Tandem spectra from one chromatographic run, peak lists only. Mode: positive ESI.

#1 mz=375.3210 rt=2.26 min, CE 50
66.015 [992]; 67.957 [985]; 74.079 [999]; 84.920 [954]; 283.170 [909]

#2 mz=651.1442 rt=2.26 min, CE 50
68.992 [186]; 123.915 [175]; 206.793 [212]; 482.121 [281]; 497.143 [586]; 498.155 [448]; 541.134 [246]; 542.143 [398]; 557.166 [743]; 615.168 [999]

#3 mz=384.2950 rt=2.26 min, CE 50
79.320 [921]; 98.889 [980]; 102.970 [937]; 105.373 [999]

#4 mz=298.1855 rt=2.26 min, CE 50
93.980 [914]; 150.082 [940]; 164.199 [915]; 208.961 [890]; 218.758 [999]

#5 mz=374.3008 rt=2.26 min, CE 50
55.835 [999]; 57.112 [862]; 57.450 [804]; 132.280 [876]; 201.550 [843]

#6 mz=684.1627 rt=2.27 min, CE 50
521.140 [999]; 594.167 [559]; 656.173 [337]; 677.969 [258]

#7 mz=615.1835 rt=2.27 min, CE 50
220.110 [72]; 482.131 [109]; 496.148 [437]; 497.160 [624]; 498.144 [105]; 556.170 [714]; 557.161 [144]; 615.184 [999]

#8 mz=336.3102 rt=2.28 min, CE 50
53.466 [803]; 60.013 [784]; 70.699 [935]; 71.757 [999]; 88.359 [899]; 90.700 [799]; 114.964 [763]; 132.837 [916]

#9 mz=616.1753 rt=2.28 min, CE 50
468.103 [45]; 482.118 [66]; 483.126 [113]; 496.134 [31]; 497.142 [398]; 498.149 [629]; 557.162 [667]; 616.176 [999]

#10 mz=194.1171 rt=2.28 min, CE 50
58.065 [303]; 107.049 [281]; 135.045 [999]; 194.118 [655]

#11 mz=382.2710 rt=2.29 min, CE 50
51.798 [669]; 54.030 [999]; 59.756 [882]; 69.390 [667]; 80.281 [581]; 93.629 [736]; 189.508 [745]; 192.469 [670]; 248.447 [863]; 350.041 [644]; 354.315 [740]; 377.524 [747]

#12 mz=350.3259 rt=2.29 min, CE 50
109.896 [791]; 136.198 [879]; 136.281 [797]; 183.398 [938]; 304.046 [999]

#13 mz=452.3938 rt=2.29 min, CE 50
89.060 [999]; 106.871 [516]; 339.937 [485]; 370.988 [563]

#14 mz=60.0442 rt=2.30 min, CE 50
43.018 [355]; 60.044 [999]

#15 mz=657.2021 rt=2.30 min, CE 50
233.154 [724]; 335.302 [957]; 440.659 [999]; 626.473 [831]

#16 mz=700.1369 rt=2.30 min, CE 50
116.777 [819]; 194.750 [999]; 224.002 [741]; 351.649 [946]; 600.384 [850]

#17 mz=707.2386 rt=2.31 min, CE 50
86.627 [950]; 94.662 [999]; 146.440 [886]; 174.897 [904]; 198.763 [797]; 347.585 [997]

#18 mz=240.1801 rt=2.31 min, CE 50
59.692 [981]; 200.286 [999]

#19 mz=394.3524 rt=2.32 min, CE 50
89.059 [434]; 90.020 [392]; 324.202 [380]; 394.348 [999]

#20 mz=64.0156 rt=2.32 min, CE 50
49.362 [999]; 50.421 [873]; 52.510 [934]

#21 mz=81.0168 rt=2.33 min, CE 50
42.289 [102]; 63.007 [110]; 65.993 [267]; 81.017 [999]

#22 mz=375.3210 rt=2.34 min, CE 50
79.010 [999]; 168.352 [884]; 254.965 [933]

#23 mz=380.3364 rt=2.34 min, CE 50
60.807 [643]; 63.767 [671]; 89.059 [867]; 94.654 [995]; 157.660 [693]; 190.013 [839]; 228.431 [999]; 264.270 [956]; 369.639 [637]

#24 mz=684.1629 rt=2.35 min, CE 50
73.047 [364]; 375.836 [314]; 498.151 [386]; 521.143 [999]; 594.174 [415]

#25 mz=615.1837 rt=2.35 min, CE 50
71.093 [87]; 207.946 [90]; 481.128 [77]; 495.147 [102]; 496.152 [632]; 497.154 [759]; 498.154 [231]; 556.170 [809]; 557.164 [193]; 615.184 [999]

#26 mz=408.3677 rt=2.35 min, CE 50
59.007 [708]; 59.069 [659]; 89.060 [999]; 118.938 [637]

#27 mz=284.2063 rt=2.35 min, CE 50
120.328 [999]; 135.576 [874]; 150.693 [953]; 169.689 [920]; 204.291 [894]; 271.616 [924]

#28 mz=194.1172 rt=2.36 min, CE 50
78.880 [162]; 107.049 [286]; 135.044 [999]; 194.117 [630]

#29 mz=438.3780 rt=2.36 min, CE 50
69.869 [744]; 88.676 [791]; 89.060 [999]; 250.830 [780]; 434.544 [916]

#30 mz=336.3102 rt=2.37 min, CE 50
88.957 [762]; 104.137 [856]; 136.008 [833]; 214.167 [999]

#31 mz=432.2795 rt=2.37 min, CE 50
52.047 [999]; 87.967 [931]; 89.060 [875]; 233.227 [995]

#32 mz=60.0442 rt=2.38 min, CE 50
43.018 [374]; 60.044 [999]

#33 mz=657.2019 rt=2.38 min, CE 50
108.318 [871]; 120.838 [905]; 159.913 [981]; 250.601 [999]; 352.277 [878]

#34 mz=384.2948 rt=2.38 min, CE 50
59.049 [999]; 93.043 [936]; 273.089 [759]; 294.904 [730]

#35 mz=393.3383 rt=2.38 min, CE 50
251.169 [197]; 262.039 [201]; 322.254 [999]; 356.940 [201]

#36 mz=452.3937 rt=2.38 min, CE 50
53.871 [688]; 89.060 [999]; 93.690 [538]; 109.271 [528]; 157.224 [622]; 183.333 [593]; 250.412 [648]

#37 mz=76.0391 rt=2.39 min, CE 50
46.266 [267]; 76.039 [999]

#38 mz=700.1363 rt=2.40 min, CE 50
221.887 [932]; 289.865 [983]; 433.860 [999]; 459.252 [875]

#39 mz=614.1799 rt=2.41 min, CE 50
89.060 [42]; 240.002 [29]; 479.109 [38]; 480.125 [84]; 481.131 [135]; 494.143 [37]; 495.146 [456]; 496.154 [608]; 497.338 [35]; 555.166 [733]; 614.181 [999]

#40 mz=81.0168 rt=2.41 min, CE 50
47.162 [121]; 58.723 [109]; 65.993 [263]; 77.308 [118]; 81.017 [999]

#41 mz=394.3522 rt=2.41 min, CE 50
64.894 [999]; 89.059 [903]; 96.186 [867]; 172.738 [903]

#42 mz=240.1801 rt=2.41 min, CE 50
50.815 [832]; 66.172 [910]; 70.339 [908]; 71.865 [910]; 86.227 [813]; 99.446 [999]; 156.796 [904]; 175.985 [851]; 223.892 [904]

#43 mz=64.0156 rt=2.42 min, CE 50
42.050 [999]

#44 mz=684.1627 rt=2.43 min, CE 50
122.906 [318]; 521.142 [999]; 594.167 [640]; 656.174 [325]

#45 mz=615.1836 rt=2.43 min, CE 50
150.161 [87]; 156.950 [96]; 481.123 [107]; 496.147 [459]; 497.157 [745]; 498.153 [222]; 556.171 [699]; 557.165 [132]; 615.184 [999]

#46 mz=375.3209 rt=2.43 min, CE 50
125.986 [999]; 156.010 [900]; 171.101 [852]; 246.268 [892]

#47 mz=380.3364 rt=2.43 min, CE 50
68.936 [840]; 96.794 [866]; 110.838 [999]; 269.448 [712]; 299.095 [764]; 301.433 [981]

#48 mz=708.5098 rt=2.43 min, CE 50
327.079 [833]; 383.141 [322]; 439.206 [559]; 495.265 [999]; 551.329 [711]; 607.390 [261]

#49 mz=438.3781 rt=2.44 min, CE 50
63.980 [437]; 79.642 [465]; 81.316 [491]; 84.393 [446]; 89.060 [999]; 127.872 [550]; 137.677 [429]; 268.420 [525]

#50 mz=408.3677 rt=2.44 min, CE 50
54.323 [979]; 73.346 [881]; 85.828 [999]; 91.643 [874]; 97.633 [966]; 106.210 [859]; 109.944 [871]; 156.054 [808]; 220.312 [995]

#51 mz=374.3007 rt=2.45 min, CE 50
64.990 [800]; 90.484 [987]; 128.610 [872]; 203.480 [961]; 206.606 [767]; 282.933 [999]

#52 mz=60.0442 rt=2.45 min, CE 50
43.018 [357]; 60.044 [999]

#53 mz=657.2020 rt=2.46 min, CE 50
72.047 [999]; 94.884 [911]; 115.886 [868]; 207.199 [839]; 543.152 [962]

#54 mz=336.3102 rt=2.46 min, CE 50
50.264 [824]; 75.179 [999]; 79.510 [823]; 97.564 [788]; 102.561 [725]; 136.430 [821]; 160.821 [885]; 237.389 [850]; 286.937 [856]

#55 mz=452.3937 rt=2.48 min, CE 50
51.911 [518]; 89.060 [999]; 121.864 [539]; 427.274 [531]

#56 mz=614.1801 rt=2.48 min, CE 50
466.111 [85]; 480.122 [117]; 481.134 [124]; 495.147 [641]; 496.155 [932]; 555.167 [813]; 614.181 [999]

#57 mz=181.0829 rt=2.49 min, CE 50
45.045 [999]; 54.261 [637]; 75.580 [750]

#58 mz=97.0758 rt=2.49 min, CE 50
42.587 [71]; 97.076 [999]

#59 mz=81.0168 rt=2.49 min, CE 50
54.034 [139]; 63.006 [169]; 65.993 [213]; 81.017 [999]

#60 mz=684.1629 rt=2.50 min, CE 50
73.019 [470]; 260.327 [540]; 261.023 [479]; 516.255 [494]; 521.144 [999]; 594.167 [710]

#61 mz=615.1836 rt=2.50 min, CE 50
224.208 [116]; 305.279 [103]; 330.998 [112]; 410.436 [117]; 482.130 [181]; 495.148 [143]; 496.152 [599]; 497.157 [881]; 498.147 [266]; 556.172 [790]; 557.167 [268]; 615.185 [999]

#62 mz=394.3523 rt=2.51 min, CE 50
78.297 [809]; 89.060 [999]; 158.438 [916]; 173.566 [826]; 189.955 [819]; 207.475 [815]; 316.325 [832]; 367.524 [792]

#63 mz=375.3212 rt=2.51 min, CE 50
56.910 [851]; 58.926 [864]; 128.149 [894]; 178.850 [999]

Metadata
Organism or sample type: Homo sapiens (uninfected)
Mass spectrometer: Thermo Orbitrap Exploris 240
Sample: health: uninfected; dose: 41 µM; material: red blood cells; time: 8 h; chromatography: HILIC; Atlantis Premier BEH Z-HILIC (100 x 2.1mm, 1.7um)
Dataset: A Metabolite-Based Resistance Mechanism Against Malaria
